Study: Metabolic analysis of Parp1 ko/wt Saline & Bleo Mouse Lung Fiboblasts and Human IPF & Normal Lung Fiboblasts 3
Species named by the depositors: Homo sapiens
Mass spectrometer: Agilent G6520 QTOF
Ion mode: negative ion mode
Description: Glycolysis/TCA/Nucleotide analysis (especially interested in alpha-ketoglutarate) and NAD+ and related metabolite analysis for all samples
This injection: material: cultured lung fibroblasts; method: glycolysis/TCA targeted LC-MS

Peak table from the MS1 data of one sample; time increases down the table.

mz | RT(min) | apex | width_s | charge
250.979 | 15.84 | 6.1e2 | 23 | -
197.806 | 15.86 | 6.5e2 | 43 | -
145.097 | 15.86 | 6.3e2 | 28 | -
299.007 | 15.87 | 6.3e2 | 18 | -
984.000 | 15.91 | 1.4e3 | 36 | -
780.027 | 15.91 | 1.3e3 | 10 | -
1176.236 | 15.91 | 1.3e3 | 5 | -
1005.967 | 15.91 | 9.4e2 | 22 | -
856.979 | 15.91 | 8.4e2 | 17 | -
1007.987 | 15.91 | 7.9e2 | 10 | -
581.958 | 15.91 | 7.8e2 | 17 | -
305.018 | 15.91 | 7.8e2 | 12 | -
223.016 | 15.91 | 5.8e2 | 7 | -
691.973 | 15.92 | 1.5e3 | 10 | -
116.967 | 15.92 | 1.1e3 | 6 | -
755.981 | 15.92 | 1.0e3 | 10 | -
227.200 | 15.92 | 8.9e2 | 16 | -
142.018 | 15.92 | 8.0e2 | 7 | -
234.919 | 15.94 | 6.1e2 | 7 | -
249.971 | 15.94 | 5.9e2 | 8 | -
318.988 | 15.96 | 1.0e3 | 11 | -
310.101 | 15.97 | 1.5e3 | 17 | -
199.967 | 15.97 | 1.5e3 | 17 | -
281.030 | 15.97 | 1.5e3 | 14 | -
285.100 | 15.97 | 8.8e2 | 45 | -
222.014 | 15.97 | 8.5e2 | 17 | -
161.994 | 15.97 | 7.0e2 | 14 | -
343.090 | 15.99 | 1.5e3 | 14 | -
323.076 | 15.99 | 6.0e2 | 15 | -
334.070 | 15.99 | 5.8e2 | 11 | -
284.264 | 16.01 | 1.0e3 | 13 | -
253.216 | 16.01 | 5.8e2 | 26 | -
213.943 | 16.02 | 9.2e2 | 18 | -
203.065 | 16.02 | 8.7e2 | 11 | -
958.507 | 16.02 | 5.9e2 | 34 | -
241.058 | 16.04 | 1.4e3 | 14 | -
467.113 | 16.04 | 6.0e2 | 9 | -
176.042 | 16.06 | 6.6e2 | 19 | -
115.076 | 16.07 | 7.7e2 | 24 | -
261.061 | 16.09 | 1.4e3 | 10 | -
